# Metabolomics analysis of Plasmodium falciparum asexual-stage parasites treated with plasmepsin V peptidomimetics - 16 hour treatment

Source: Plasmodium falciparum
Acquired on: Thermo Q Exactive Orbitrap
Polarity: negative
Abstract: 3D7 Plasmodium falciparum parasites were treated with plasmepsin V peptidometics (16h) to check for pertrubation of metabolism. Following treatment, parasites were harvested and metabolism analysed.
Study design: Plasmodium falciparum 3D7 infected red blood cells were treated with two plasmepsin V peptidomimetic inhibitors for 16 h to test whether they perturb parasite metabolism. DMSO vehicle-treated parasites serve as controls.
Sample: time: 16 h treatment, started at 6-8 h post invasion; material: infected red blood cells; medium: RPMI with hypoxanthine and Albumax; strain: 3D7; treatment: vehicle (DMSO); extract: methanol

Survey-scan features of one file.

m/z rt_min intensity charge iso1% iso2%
523.876 3.53 4.2e5 - - -
489.303 3.55 4.0e5 - - -
453.335 3.57 3.6e5 - - -
515.332 3.57 3.4e5 - - -
793.503 3.57 3.4e5 - - -
747.520 3.58 3.0e6 - - -
771.520 3.58 1.2e6 1 55 -
740.500 3.58 8.7e5 1 30 -
795.519 3.58 8.5e5 - - -
769.505 3.58 7.3e5 1 45 -
713.476 3.58 6.5e5 1 43 49
1011.765 3.58 5.4e5 1 63 -
940.492 3.58 4.1e5 - - -
773.536 3.60 2.4e6 1 61 -
775.550 3.60 2.1e6 1 49 -
745.504 3.60 8.9e5 - - -
797.530 3.60 7.6e5 - - -
725.510 3.60 6.9e5 - - -
700.502 3.60 5.3e5 - - -
1009.750 3.60 3.7e5 1 71 -
832.513 3.61 6.2e6 1 55 -
830.499 3.61 1.3e6 1 58 -
701.514 3.61 1.2e6 - - -
824.548 3.61 1.1e6 1 42 -
695.467 3.61 8.9e5 1 48 -
796.516 3.61 8.9e5 - - -
360.238 3.61 8.5e5 2 44 -
90.058 3.61 7.2e5 - - -
721.482 3.61 6.8e5 1 51 -
985.751 3.61 6.0e5 - - -
391.754 3.61 4.8e5 - - -
942.510 3.61 3.7e5 1 51 -
822.534 3.61 3.6e5 - - -
719.470 3.61 3.6e5 1 72 -
834.531 3.63 1.5e7 1 57 -
465.305 3.63 2.2e6 1 31 5
782.500 3.63 1.7e6 1 51 -
856.514 3.63 1.5e6 - - -
403.754 3.63 1.3e6 2 55 -
697.483 3.63 8.1e5 1 42 -
92.728 3.63 7.1e5 - - -
596.472 3.63 3.9e5 1 53 -
90.285 3.63 3.7e5 - - -
380.255 3.63 3.6e5 2 36 -
346.222 3.63 3.4e5 2 60 -
93.064 3.63 3.4e5 - - -
810.531 3.64 5.0e7 1 50 24
836.547 3.64 1.4e7 1 50 -
808.516 3.64 7.2e6 1 52 -
838.562 3.64 6.9e6 1 43 15
885.553 3.64 4.3e6 1 54 -
90.061 3.64 2.6e6 - - -
723.499 3.64 2.2e6 1 41 -
393.769 3.64 2.2e6 2 44 -
858.528 3.64 2.0e6 1 63 -
784.515 3.64 1.8e6 1 52 -
857.520 3.64 1.7e6 - - -
90.173 3.64 1.3e6 - - -
806.500 3.64 9.7e5 1 70 -
883.538 3.64 8.5e5 1 67 -
92.952 3.64 6.9e5 - - -
917.498 3.64 6.8e5 1 56 -
854.498 3.64 6.1e5 1 80 -
798.537 3.64 4.6e5 1 63 -
938.478 3.64 4.6e5 - - -
907.535 3.64 4.5e5 1 60 -
92.840 3.64 4.4e5 - - -
89.837 3.64 3.7e5 - - -
87.395 3.64 3.5e5 - - -
788.547 3.66 1.1e7 1 41 12
404.761 3.66 9.0e6 2 51 -
786.531 3.66 6.8e6 1 49 -
760.516 3.66 3.4e6 1 48 29
863.568 3.66 3.1e6 1 46 16
417.769 3.66 2.7e6 2 50 -
673.483 3.66 2.7e6 1 44 19
861.552 3.66 1.7e6 1 59 -
671.467 3.66 1.6e6 1 41 -
418.776 3.66 1.5e6 2 48 -
699.499 3.66 1.5e6 - - -
860.543 3.66 1.3e6 - - -
90.058 3.66 7.8e5 - - -
911.568 3.66 6.4e5 1 64 -
87.619 3.66 5.4e5 - - -
90.170 3.66 4.0e5 - - -
780.484 3.66 3.6e5 - - -
416.761 3.67 2.4e6 2 60 -
392.761 3.67 1.3e6 2 58 -
379.753 3.67 8.4e5 1 16 -
702.518 3.67 5.4e5 - - -
717.484 3.67 4.5e5 - - -
986.754 3.67 3.4e5 - - -
339.200 3.69 3.1e6 1 21 -
916.496 3.69 1.3e6 - - -
406.270 3.69 9.3e5 - - -
758.502 3.69 7.2e5 - - -
647.467 3.69 4.3e5 - - -
297.280 3.69 4.1e5 - - -
265.148 3.70 5.8e6 1 14 -
311.169 3.70 4.5e6 1 18 -
325.184 3.70 3.9e6 1 21 -
311.296 3.70 1.5e6 1 19 -
297.153 3.73 1.2e6 1 21 -
746.510 3.73 4.9e5 - - -
712.296 3.75 3.3e5 - - -
283.264 3.76 5.3e7 1 20 2
280.236 3.76 9.2e5 - - -
281.249 3.78 1.2e7 1 19 -
329.249 3.78 5.5e5 - - -
239.059 3.78 3.6e5 - - -
764.523 3.79 2.1e6 1 59 -
303.233 3.79 8.4e5 - - -
305.249 3.79 4.7e5 - - -
777.568 3.79 4.6e5 - - -
618.584 3.79 4.0e5 - - -
279.233 3.81 4.3e6 - - -
269.249 3.81 2.3e6 1 19 -
750.547 3.81 2.1e6 - - -
644.600 3.81 1.3e6 1 39 -
277.217 3.81 9.1e5 - - -
767.544 3.81 8.8e5 - - -
762.510 3.81 8.7e5 - - -
752.560 3.81 4.2e5 - - -
165.041 3.81 3.4e5 - - -
255.233 3.82 4.6e7 1 18 2
748.529 3.82 1.6e6 1 45 -
536.505 3.82 1.5e6 - - -
248.080 3.82 1.3e6 2 21 -
743.545 3.82 4.6e5 - - -
740.327 3.82 3.8e5 - - -
227.202 3.84 2.5e6 1 15 -
241.218 3.84 1.1e6 1 19 -
253.217 3.84 1.1e6 1 19 -
722.516 3.84 9.4e5 - - -
267.233 3.84 4.2e5 - - -
740.523 3.86 1.3e6 1 41 -
751.551 3.86 9.9e5 - - -
778.579 3.86 6.0e5 - - -
646.615 3.87 2.2e6 1 52 22
870.589 3.87 5.4e5 - - -
239.129 3.87 4.6e5 - - -
766.540 3.89 1.8e6 - - -
537.508 3.89 6.0e5 - - -
736.488 3.89 5.8e5 1 60 -
768.553 3.89 3.9e5 - - -
564.537 3.89 3.8e5 - - -
716.525 3.90 3.0e6 1 40 -
821.577 3.90 2.5e6 - - -
846.589 3.90 1.6e6 - - -
742.541 3.90 1.1e6 - - -
904.555 3.90 6.9e5 - - -
792.548 3.90 5.6e5 1 51 -
293.176 3.92 3.6e6 1 19 -
199.170 3.92 3.6e6 1 12 -
794.558 3.92 1.2e6 1 44 -
902.541 3.92 4.6e5 - - -
818.558 3.93 3.5e6 1 49 -
738.509 3.93 2.4e6 - - -
844.574 3.93 1.2e6 1 46 -
848.604 3.93 1.1e6 - - -
868.574 3.93 4.8e5 1 52 -
926.540 3.93 4.2e5 1 42 -
714.512 3.96 1.3e6 1 41 -
842.559 3.96 1.1e6 1 52 -
847.596 3.96 6.4e5 - - -
337.331 3.96 3.5e5 - - -
820.573 3.98 5.3e6 - - -
744.555 3.98 6.5e5 - - -
849.608 3.98 5.4e5 1 35 -
185.155 3.98 4.3e5 - - -
905.560 3.98 3.5e5 - - -
822.581 4.02 8.9e5 - - -
171.139 4.04 1.4e6 1 15 -
336.327 4.10 1.3e6 - - -
873.674 4.10 9.2e5 1 55 -
183.139 4.10 6.0e5 1 17 -
157.123 4.12 1.1e7 1 10 -
205.160 4.12 7.7e5 1 24 -
735.532 4.12 3.8e5 1 32 -
761.549 4.13 3.5e5 - - -
763.565 4.19 2.1e6 - - -
177.092 4.21 3.6e5 - - -
143.108 4.27 4.9e6 1 8 -
764.572 4.27 5.9e5 - - -
343.130 4.27 3.4e5 1 15 -
208.062 4.32 2.5e6 1 12 -
488.359 4.32 5.4e5 1 32 -
668.340 4.32 3.6e5 1 36 -
164.072 4.32 3.5e5 - - -
486.344 4.33 8.0e5 1 35 -
584.357 4.35 2.7e6 1 31 7
224.093 4.35 1.3e6 1 11 -
582.342 4.35 9.1e5 1 34 -
500.278 4.35 3.7e5 1 27 -
284.114 4.36 5.3e5 - - -
391.285 4.39 7.5e5 1 25 -
460.328 4.39 6.9e5 - - -
155.108 4.39 3.6e5 - - -
556.326 4.41 2.9e6 1 26 6
478.294 4.41 3.9e5 - - -
452.282 4.44 3.6e5 1 26 -
580.326 4.46 3.5e5 - - -
313.120 4.47 4.7e6 1 20 2
129.092 4.49 2.5e6 1 8 -
255.114 4.49 7.8e5 1 26 -
335.101 4.49 5.2e5 - - -
331.130 4.49 4.8e5 1 21 -
268.083 4.49 4.8e5 - - -
171.103 4.53 3.8e5 - - -
187.134 4.56 3.8e5 - - -
713.476 4.58 1.3e6 1 34 42
178.051 4.59 4.3e6 1 10 -
134.061 4.59 9.1e5 - - -
237.124 4.59 7.9e5 1 14 -
741.503 4.59 3.4e5 - - -
677.499 4.61 3.1e6 1 40 10
739.500 4.61 2.9e6 - - -
254.103 4.61 1.2e6 - - -
240.088 4.61 1.1e6 1 14 -
407.280 4.61 6.3e5 1 18 -
761.481 4.61 3.9e5 - - -
136.041 4.61 3.5e5 - - -
699.482 4.61 3.5e5 - - -
451.329 4.63 2.7e7 1 29 4
513.329 4.63 1.6e7 1 38 8
487.306 4.63 5.1e6 1 28 33
115.076 4.63 4.9e6 1 7 -
238.072 4.63 2.3e6 1 11 -
473.311 4.63 1.0e6 1 27 -
317.114 4.63 5.2e5 - - -
112.986 4.63 4.3e5 - - -
535.312 4.63 3.9e5 - - -
187.098 4.63 3.5e5 - - -
371.219 4.64 1.2e6 - - -
233.103 4.64 9.3e5 - - -
391.151 4.64 6.6e5 - - -
528.267 4.64 6.1e5 - - -
185.106 4.64 5.1e5 2 23 -
152.072 4.64 4.6e5 - - -
210.077 4.64 4.4e5 - - -
180.066 4.64 4.3e5 - - -
298.190 4.64 3.9e5 - - -
225.161 4.66 1.2e7 1 13 1
190.944 4.69 4.4e5 - - -
187.007 4.72 4.6e5 - - -
228.932 4.73 2.4e7 - - -
164.035 4.73 3.8e5 - - -
165.019 4.75 4.7e5 - - -
267.114 4.75 4.1e5 1 24 -
189.943 4.76 8.2e5 - - -
294.904 4.78 1.3e7 - - -
272.922 4.78 2.3e6 - - -
546.823 4.78 7.6e5 - - -
100.986 4.80 1.2e7 - - -
334.896 4.80 1.1e7 1 4 -
312.914 4.81 4.9e6 - - -
250.940 4.86 4.6e5 - - -
378.886 4.89 1.4e6 - - -
230.936 4.89 4.4e5 - - -
440.887 4.90 6.5e5 - - -
246.942 4.90 5.1e5 - - -
96.988 4.90 4.8e5 - - -
336.899 4.90 3.5e5 - - -
162.960 4.95 6.8e6 1 1 -
268.924 4.95 2.2e6 - - -
484.850 4.95 1.1e6 - - -
356.904 5.04 9.4e5 - - -
229.935 5.09 6.7e5 - - -
295.907 5.12 5.3e5 - - -
400.868 5.15 9.5e6 - - -
440.861 5.15 3.0e6 - - -
347.886 5.15 2.9e6 - - -
314.900 5.15 3.9e5 - - -
462.869 5.15 3.8e5 - - -
506.832 5.17 2.2e6 - - -
228.956 5.17 4.9e5 - - -
116.929 5.17 4.6e5 - - -
401.871 5.26 5.6e5 - - -
145.984 5.28 6.9e5 - - -
612.798 5.63 1.9e6 - - -
115.001 6.03 4.6e5 - - -
665.779 6.06 4.9e5 - - -
875.687 6.23 5.7e5 - - -
824.727 6.54 1.5e6 - - -
738.760 6.54 3.8e5 - - -
685.778 6.70 4.4e5 1 13 -
367.882 6.83 2.1e6 - - -
559.815 6.90 4.5e5 - - -
718.762 7.03 6.9e5 - - -
930.692 7.04 7.7e5 - - -
579.812 7.14 4.6e5 - - -
632.795 7.21 3.3e5 1 14 -
311.169 7.42 3.6e5 - - -
293.176 7.55 1.2e6 - - -
154.087 7.55 8.8e5 1 10 -
114.936 7.55 6.4e5 - - -
109.004 7.55 6.0e5 - - -
221.082 7.55 5.5e5 1 17 -
193.051 7.56 2.3e6 1 13 -
143.108 7.56 1.8e6 1 13 -
248.080 7.56 1.1e6 - - -
556.327 7.56 9.9e5 1 30 -
149.995 7.56 9.7e5 - - -
91.022 7.56 7.2e5 - - -
584.358 7.56 7.0e5 1 21 -
241.072 7.56 6.1e5 2 16 -
599.321 7.56 5.7e5 1 22 -
183.103 7.56 4.7e5 - - -
601.257 7.56 4.3e5 - - -
116.935 7.56 4.0e5 - - -
451.329 7.58 1.1e8 1 26 4
513.329 7.58 6.7e7 1 32 6
313.119 7.58 3.2e6 1 24 -
237.125 7.58 2.7e6 1 9 -
115.076 7.58 2.2e6 - - -
391.285 7.58 1.5e6 1 19 -
171.066 7.58 1.2e6 - - -
238.072 7.58 1.1e6 - - -
342.141 7.58 8.2e5 2 37 -
157.087 7.58 6.4e5 - - -
110.025 7.58 5.2e5 - - -
597.310 7.58 5.1e5 - - -
203.093 7.58 4.7e5 - - -
338.245 7.58 4.5e5 - - -
1132.770 7.58 4.3e5 - - -
131.071 7.58 4.2e5 - - -
159.103 7.58 4.1e5 - - -
260.129 7.58 4.1e5 - - -
255.114 7.58 3.7e5 - - -
171.103 7.58 3.6e5 - - -
169.087 7.58 3.5e5 - - -
227.129 7.58 3.3e5 - - -
225.161 7.59 1.3e8 1 13 1
677.499 7.59 3.5e7 1 42 11
739.499 7.59 3.4e7 1 44 11
353.049 7.59 2.9e7 1 21 3
121.030 7.59 2.5e7 1 8 -
473.311 7.59 8.3e6 1 29 4
761.483 7.59 4.8e6 1 51 15
699.481 7.59 4.4e6 1 41 12
527.345 7.59 4.3e6 1 24 -
535.311 7.59 3.6e6 1 26 -
101.061 7.59 3.6e6 - - -
667.423 7.59 3.5e6 1 49 -
487.306 7.59 3.1e6 1 32 28
233.103 7.59 2.9e6 - - -
152.072 7.59 2.7e6 - - -
495.293 7.59 2.0e6 1 31 -
753.517 7.59 2.0e6 1 37 -
557.294 7.59 1.8e6 1 30 -
783.463 7.59 1.8e6 1 40 -
210.077 7.59 1.7e6 - - -
190.055 7.59 1.3e6 - - -
208.062 7.59 1.3e6 - - -
845.465 7.59 1.2e6 1 40 -
579.276 7.59 9.3e5 1 25 -
375.031 7.59 9.0e5 - - -
157.051 7.59 8.8e5 - - -
176.021 7.59 8.5e5 - - -
317.114 7.59 8.2e5 - - -
129.056 7.59 8.1e5 - - -
411.274 7.59 8.0e5 - - -
619.296 7.59 7.9e5 1 18 -
143.072 7.59 7.0e5 - - -
226.109 7.59 7.0e5 - - -
653.409 7.59 6.8e5 - - -
612.368 7.59 6.5e5 - - -
287.161 7.59 6.2e5 - - -
721.462 7.59 5.9e5 1 27 -
352.065 7.59 5.7e5 - - -
517.274 7.59 5.1e5 - - -
641.276 7.59 5.1e5 - - -
316.131 7.59 4.9e5 - - -
185.082 7.59 4.8e5 - - -
180.067 7.59 4.7e5 - - -
805.447 7.59 4.7e5 - - -
241.144 7.59 4.6e5 - - -
823.482 7.59 4.6e5 - - -
415.023 7.59 4.5e5 - - -
187.098 7.59 4.5e5 - - -
261.137 7.59 4.2e5 - - -
654.916 7.59 4.1e5 - - -
189.113 7.59 4.0e5 - - -
867.446 7.59 3.4e5 - - -
138.056 7.61 1.8e7 1 7 -
172.134 7.61 1.0e7 1 9 -
528.268 7.61 1.5e6 - - -
224.166 7.61 1.0e6 - - -
474.236 7.61 1.0e6 1 23 -
134.047 7.61 7.9e5 - - -
298.190 7.61 7.5e5 - - -
137.048 7.61 7.0e5 - - -
143.035 7.61 5.3e5 - - -
242.067 7.61 5.1e5 - - -
136.040 7.61 4.5e5 - - -
1225.742 7.61 3.6e5 - - -
201.124 7.61 3.5e5 - - -
204.028 7.63 5.6e5 - - -
230.013 7.63 3.7e5 - - -
100.986 7.66 8.1e6 - - -
